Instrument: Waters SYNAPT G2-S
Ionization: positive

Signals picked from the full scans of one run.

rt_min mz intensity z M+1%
9.59 427.300 5.8e2 - -
9.59 345.237 5.7e2 - -
9.59 663.454 5.5e2 - -
9.59 401.150 5.4e2 - -
9.59 241.178 4.5e2 - -
9.59 201.112 4.1e2 - -
9.59 236.998 3.9e2 - -
9.59 151.099 3.6e2 - -
9.59 204.124 3.1e2 - -
9.59 287.099 2.7e2 - -
9.64 270.279 2.7e3 - -
9.64 427.244 1.1e3 - -
9.64 353.209 9.7e2 - -
9.64 705.514 7.4e2 - -
9.64 136.022 5.2e2 - -
9.64 242.848 4.2e2 - -
9.64 489.193 3.8e2 - -
9.64 405.260 3.3e2 - -
9.72 200.863 1.6e3 - -
9.72 282.279 1.5e3 - -
9.72 793.562 1.1e3 - -
9.72 216.837 1.0e3 - -
9.72 471.326 8.1e2 - -
9.72 283.225 7.5e2 - -
9.72 207.111 7.0e2 - -
9.72 134.097 4.5e2 - -
9.72 139.124 3.9e2 - -
9.72 623.369 3.8e2 - -
9.72 705.129 2.8e2 - -
9.72 410.850 2.7e2 - -
9.78 250.178 2.5e3 - -
9.78 301.075 1.8e3 - -
9.78 362.303 1.2e3 - -
9.78 481.314 9.5e2 - -
9.78 132.077 8.1e2 - -
9.78 441.297 7.3e2 - -
9.78 383.274 6.5e2 - -
9.78 136.113 6.3e2 - -
9.78 218.110 6.3e2 - -
9.78 258.821 4.7e2 - -
9.78 318.123 4.3e2 - -
9.78 166.085 4.2e2 - -
9.78 277.104 3.8e2 - -
9.78 221.115 3.6e2 - -
9.78 388.392 3.2e2 - -
9.78 691.508 2.9e2 - -
9.78 832.693 2.4e2 - -
9.86 184.889 2.3e3 - -
9.86 261.110 1.7e3 - -
9.86 282.221 1.4e3 - -
9.86 137.071 1.4e3 - -
9.86 385.271 6.1e2 - -
9.86 220.112 5.4e2 - -
9.86 165.102 4.4e2 - -
9.86 232.811 4.3e2 - -
9.92 501.374 1.7e3 - -
9.92 271.152 1.2e3 - -
9.92 343.131 1.1e3 - -
9.92 331.209 1.0e3 - -
9.92 224.030 9.2e2 - -
9.92 274.170 5.1e2 - -
9.92 359.104 3.9e2 - -
9.92 329.193 3.6e2 - -
9.92 472.813 3.3e2 - -
9.92 388.850 3.3e2 - -
9.92 533.219 3.0e2 - -
9.92 611.183 2.4e2 - -
9.92 339.281 2.2e2 - -
10.00 413.322 1.6e3 - -
10.00 199.181 1.2e3 - -
10.00 457.347 1.0e3 - -
10.00 495.325 8.5e2 - -
10.00 258.279 7.6e2 - -
10.00 379.113 6.7e2 - -
10.00 268.850 6.3e2 - -
10.00 136.049 6.0e2 - -
10.00 343.073 5.4e2 - -
10.00 509.341 4.9e2 - -
10.00 201.109 4.6e2 - -
10.00 136.088 3.7e2 - -
10.00 262.181 3.6e2 - -
10.00 261.146 3.5e2 - -
10.00 257.099 3.1e2 - -
10.00 291.157 2.9e2 - -
10.00 308.206 2.7e2 - -
10.00 323.180 2.0e2 - -
10.06 327.100 1.8e3 - -
10.06 176.118 7.1e2 - -
10.06 336.837 6.1e2 - -
10.06 285.131 5.7e2 - -
10.06 130.159 3.3e2 - -
10.06 273.131 2.6e2 - -
10.12 719.522 7.5e2 - -
10.12 259.115 4.9e2 - -
10.12 361.234 2.8e2 - -
10.12 703.547 2.7e2 - -
10.12 191.105 2.5e2 - -
10.12 175.123 2.4e2 - -
10.20 284.295 2.8e3 - -
10.20 363.250 1.6e3 - -
10.20 226.160 5.7e2 - -
10.20 427.338 5.7e2 - -
10.20 293.172 5.3e2 - -
10.20 245.135 5.1e2 - -
10.20 104.071 4.7e2 - -
10.20 167.079 3.8e2 - -
10.20 485.344 3.6e2 - -
10.20 347.130 3.5e2 - -
10.20 303.140 3.2e2 - -
10.20 191.130 2.8e2 - -
10.26 385.233 1.3e3 - -
10.26 383.313 9.9e2 - -
10.26 401.207 6.3e2 - -
10.26 471.364 5.0e2 - -
10.26 305.156 4.4e2 - -
10.26 831.683 3.7e2 - -
10.26 284.330 2.7e2 - -
10.26 201.864 2.4e2 - -
10.26 244.922 2.3e2 - -
10.34 495.339 2.1e3 - -
10.34 565.385 2.0e3 - -
10.34 152.022 7.3e2 - -
10.34 231.120 6.7e2 - -
10.34 373.217 5.5e2 - -
10.34 259.094 4.6e2 - -
10.34 326.884 4.0e2 - -
10.39 398.241 5.3e2 - -
10.39 693.452 5.0e2 - -
10.39 175.099 4.1e2 - -
10.39 149.108 3.9e2 - -
10.39 163.124 3.4e2 - -
10.39 345.187 3.1e2 - -
10.39 194.130 3.1e2 - -
10.39 181.095 2.8e2 - -
10.47 333.152 4.7e2 - -
10.47 302.079 4.4e2 - -
10.47 579.493 4.3e2 - -
10.47 760.217 4.1e2 - -
10.47 180.102 3.8e2 - -
10.47 179.119 3.7e2 - -
10.47 588.806 3.3e2 - -
10.47 240.003 3.0e2 - -
10.47 292.073 2.7e2 - -
10.47 354.894 2.7e2 - -
10.47 184.111 2.2e2 - -
10.53 524.359 3.2e3 - -
10.53 779.151 1.5e3 1 51
10.53 360.243 1.5e3 - -
10.53 758.217 7.3e2 - -
10.53 320.863 6.5e2 - -
10.53 162.103 6.3e2 - -
10.53 284.823 5.4e2 - -
10.53 770.849 4.7e2 - -
10.53 329.229 4.7e2 - -
10.53 734.812 4.4e2 - -
10.53 220.110 4.1e2 - -
10.53 259.153 4.0e2 - -
10.53 337.237 3.4e2 - -
10.53 642.817 3.0e2 - -
10.53 352.812 2.1e2 - -
10.59 705.515 1.9e3 - -
10.59 252.877 9.2e2 - -
10.59 304.300 5.6e2 - -
10.59 430.388 5.4e2 - -
10.59 702.860 5.2e2 - -
10.59 172.153 4.0e2 - -
10.59 614.814 3.4e2 - -
10.59 692.832 2.5e2 - -
10.59 377.178 2.4e2 - -
10.59 313.214 2.3e2 - -
10.67 243.120 1.1e3 - -
10.67 151.124 5.2e2 - -
10.67 274.172 4.6e2 - -
10.67 370.868 4.2e2 - -
10.67 473.345 3.6e2 - -
10.67 395.241 3.4e2 - -
10.67 191.029 3.4e2 - -
10.67 262.181 3.2e2 - -
10.67 380.898 3.0e2 - -
10.67 608.785 3.0e2 - -
10.67 203.129 2.4e2 - -
10.73 135.003 7.3e2 - -
10.73 498.900 6.5e2 - -
10.73 279.193 4.4e2 - -
10.73 427.209 4.3e2 - -
10.73 329.157 3.3e2 - -
10.73 138.056 2.7e2 - -
10.73 182.191 2.7e2 - -
10.73 192.114 2.7e2 - -
10.81 553.380 2.6e3 2 61
10.81 213.146 1.1e3 - -
10.81 109.077 9.2e2 - -
10.81 110.072 8.9e2 - -
10.81 561.364 8.3e2 - -
10.81 139.098 4.9e2 - -
10.81 280.096 3.9e2 - -
10.81 274.098 2.9e2 - -
10.81 540.796 2.6e2 - -
10.81 286.311 2.4e2 - -
10.86 171.150 1.9e3 - -
